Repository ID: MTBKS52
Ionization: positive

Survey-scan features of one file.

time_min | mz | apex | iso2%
17.62 | 738.696 | 4.8e1 | -
17.63 | 692.695 | 9.1e1 | -
17.63 | 643.598 | 7.4e1 | -
17.63 | 938.780 | 5.0e1 | -
17.63 | 1278.717 | 3.3e1 | -
17.63 | 1217.813 | 3.1e1 | -
17.64 | 627.616 | 4.8e1 | -
17.66 | 1178.784 | 1.1e2 | -
17.66 | 605.907 | 4.9e1 | -
17.66 | 1149.801 | 3.5e1 | -
17.66 | 742.543 | 2.1e1 | -
17.67 | 1314.753 | 1.0e2 | -
17.67 | 586.544 | 5.8e1 | -
17.67 | 1353.743 | 3.0e1 | -
17.67 | 265.971 | 9.8e1 | -
17.67 | 673.649 | 9.8e1 | -
17.67 | 1246.788 | 9.3e1 | -
17.67 | 521.488 | 4.8e1 | -
17.67 | 854.825 | 3.4e1 | -
17.68 | 591.561 | 1.0e2 | -
17.68 | 642.600 | 8.9e1 | -
17.68 | 614.575 | 7.7e1 | -
17.68 | 715.664 | 4.7e1 | -
17.68 | 726.712 | 4.7e1 | -
17.69 | 702.672 | 8.4e1 | -
17.69 | 589.545 | 8.2e1 | -
17.69 | 586.530 | 6.9e1 | -
17.70 | 694.716 | 8.2e1 | -
17.70 | 555.569 | 6.0e1 | -
17.71 | 508.487 | 6.8e1 | -
17.71 | 712.650 | 6.2e1 | -
17.71 | 681.697 | 4.1e1 | -
17.71 | 739.747 | 2.4e1 | -
17.72 | 651.649 | 1.1e2 | -
17.72 | 673.891 | 6.0e1 | -
17.72 | 711.669 | 5.2e1 | -
17.72 | 724.672 | 5.0e1 | -
17.72 | 764.769 | 3.4e1 | -
17.72 | 614.569 | 8.8e1 | -
17.72 | 551.542 | 8.4e1 | -
17.72 | 671.614 | 6.9e1 | -
17.72 | 809.870 | 6.1e1 | -
17.72 | 129.993 | 3.1e1 | -
17.73 | 589.549 | 9.4e1 | -
17.73 | 534.510 | 9.4e1 | -
17.73 | 629.576 | 9.2e1 | -
17.73 | 670.627 | 8.3e1 | -
17.73 | 1149.831 | 2.5e1 | -
17.74 | 665.653 | 1.1e2 | -
17.74 | 548.523 | 1.1e2 | -
17.74 | 265.966 | 9.8e1 | -
17.74 | 657.603 | 9.1e1 | -
17.74 | 600.551 | 8.6e1 | -
17.74 | 722.705 | 7.7e1 | -
17.74 | 535.503 | 7.4e1 | -
17.74 | 525.513 | 6.4e1 | -
17.74 | 484.494 | 4.8e1 | -
17.74 | 754.701 | 4.6e1 | -
17.74 | 103.956 | 4.6e1 | -
17.74 | 769.690 | 2.8e1 | -
17.75 | 704.713 | 1.1e2 | -
17.75 | 615.565 | 9.4e1 | -
17.75 | 522.506 | 8.7e1 | -
17.75 | 532.501 | 6.1e1 | -
17.75 | 744.759 | 4.9e1 | -
17.76 | 560.519 | 9.5e1 | -
17.76 | 700.667 | 9.1e1 | -
17.76 | 587.524 | 7.3e1 | -
17.77 | 553.553 | 9.5e1 | -
17.77 | 714.689 | 7.5e1 | -
17.77 | 720.734 | 6.9e1 | -
17.77 | 573.509 | 6.9e1 | -
17.77 | 521.476 | 5.3e1 | -
17.77 | 599.509 | 5.0e1 | -
17.77 | 498.496 | 4.9e1 | -
17.77 | 406.328 | 4.7e1 | -
17.77 | 486.270 | 3.3e1 | -
17.78 | 617.578 | 1.1e2 | -
17.78 | 581.585 | 1.0e2 | -
17.78 | 567.567 | 1.0e2 | -
17.78 | 551.531 | 9.9e1 | -
17.78 | 510.504 | 8.8e1 | -
17.78 | 699.660 | 8.1e1 | -
17.78 | 115.090 | 7.5e1 | -
17.78 | 728.695 | 7.3e1 | -
17.78 | 715.680 | 5.4e1 | -
17.78 | 588.545 | 1.1e2 | -
17.78 | 146.987 | 1.1e2 | -
17.78 | 520.489 | 9.0e1 | -
17.78 | 549.508 | 8.3e1 | -
17.78 | 539.525 | 8.1e1 | -
17.78 | 338.343 | 3.8e1 | -
17.79 | 672.634 | 1.2e2 | -
17.79 | 673.633 | 1.0e2 | -
17.79 | 547.497 | 7.2e1 | -
17.79 | 545.476 | 4.5e1 | -
17.82 | 107.965 | 8.8e1 | -
17.82 | 104.507 | 8.2e1 | -
17.83 | 121.961 | 9.6e1 | -
17.83 | 239.242 | 6.7e1 | -
17.83 | 127.973 | 2.7e1 | -
17.84 | 304.895 | 9.3e1 | -
17.84 | 169.983 | 9.2e1 | -
17.85 | 363.798 | 5.5e1 | -
17.87 | 139.010 | 2.5e1 | -
17.88 | 213.898 | 3.6e1 | -
17.88 | 359.814 | 3.4e1 | -
17.88 | 358.812 | 3.4e1 | -
17.88 | 346.798 | 1.3e1 | -
17.89 | 145.941 | 5.4e1 | -
17.89 | 556.672 | 1.1e1 | -
17.90 | 133.931 | 1.2e2 | -
17.90 | 311.871 | 1.9e1 | -
17.91 | 294.871 | 8.3e1 | -
17.91 | 129.961 | 3.3e1 | -
17.91 | 296.865 | 2.9e1 | -
17.92 | 110.521 | 5.9e1 | -
17.94 | 408.790 | 1.1e2 | -
17.94 | 363.800 | 1.0e2 | -
17.94 | 303.893 | 9.2e1 | -
17.94 | 171.998 | 7.4e1 | -
17.94 | 304.894 | 5.9e1 | -
17.94 | 509.722 | 4.5e1 | -
17.94 | 146.981 | 3.4e1 | -
17.94 | 141.002 | 2.0e1 | -
17.95 | 147.974 | 8.5e1 | -
17.95 | 110.523 | 5.2e1 | -
17.95 | 151.955 | 2.3e1 | -
17.96 | 156.979 | 4.7e1 | -
17.96 | 136.466 | 1.8e1 | -
17.96 | 127.460 | 1.6e1 | -
17.97 | 144.987 | 5.3e1 | -
17.97 | 125.474 | 3.2e1 | -
17.99 | 310.854 | 6.3e1 | -
17.99 | 305.878 | 6.1e1 | -
17.99 | 309.855 | 2.5e1 | -
17.99 | 338.855 | 5.8e1 | -
17.99 | 410.783 | 4.4e1 | -
17.99 | 241.895 | 3.6e1 | -
17.99 | 133.975 | 2.2e1 | -
17.99 | 361.807 | 1.5e1 | -
18.00 | 338.850 | 6.5e1 | -
18.00 | 386.831 | 5.0e1 | -
18.00 | 275.895 | 4.7e1 | -
18.00 | 415.762 | 3.1e1 | -
18.00 | 144.941 | 1.3e1 | -
18.01 | 153.006 | 2.2e1 | -
18.03 | 293.852 | 7.2e1 | -
18.03 | 131.974 | 3.3e1 | -
18.04 | 159.973 | 9.4e1 | -
18.04 | 165.453 | 5.9e1 | -
18.04 | 115.968 | 5.5e1 | -
18.04 | 149.953 | 4.3e1 | -
18.04 | 117.955 | 2.7e1 | -
18.05 | 305.886 | 7.7e1 | -
18.05 | 351.867 | 1.3e1 | -
18.05 | 139.976 | 1.1e2 | -
18.05 | 149.960 | 3.8e1 | -
18.05 | 223.907 | 3.3e1 | -
18.05 | 340.844 | 1.3e1 | -
18.05 | 148.982 | 1.0e1 | -
18.05 | 359.804 | 9.1e0 | -
18.06 | 111.976 | 1.1e2 | -
18.06 | 256.893 | 3.3e1 | -
18.06 | 131.934 | 2.8e1 | -
18.06 | 507.738 | 1.5e1 | -
18.06 | 498.748 | 1.3e1 | -
18.06 | 133.932 | 1.2e1 | -
18.08 | 259.890 | 3.7e1 | -
18.08 | 174.450 | 1.3e1 | -
18.09 | 410.776 | 3.4e1 | -
18.09 | 386.845 | 3.1e1 | -
18.11 | 172.002 | 4.1e1 | -
18.11 | 546.701 | 6.1e0 | -
18.12 | 126.969 | 1.8e1 | -
18.13 | 151.963 | 1.6e1 | -
18.14 | 159.976 | 9.0e1 | -
18.14 | 143.961 | 4.5e1 | -
18.14 | 112.019 | 1.9e1 | -
18.14 | 249.389 | 1.2e1 | -
18.15 | 176.974 | 1.1e1 | -
18.15 | 464.762 | 7.4e0 | -
18.16 | 338.841 | 4.0e1 | -
18.16 | 263.866 | 2.5e1 | -
18.16 | 146.977 | 1.1e1 | -
18.16 | 103.960 | 8.1e0 | -
18.16 | 154.995 | 8.2e1 | -
18.16 | 136.462 | 7.1e0 | -
18.16 | 127.981 | 4.0e0 | -
18.19 | 145.939 | 2.9e1 | -
18.20 | 186.961 | 6.0e1 | -
18.20 | 107.963 | 6.1e0 | -
18.21 | 125.975 | 1.2e1 | -
18.21 | 133.934 | 9.3e0 | -
18.21 | 118.944 | 9.1e0 | -
18.21 | 560.655 | 9.0e0 | -
18.22 | 128.955 | 8.6e1 | -
18.22 | 308.858 | 7.1e0 | -
18.24 | 182.984 | 5.8e1 | -
18.25 | 258.889 | 8.6e1 | -
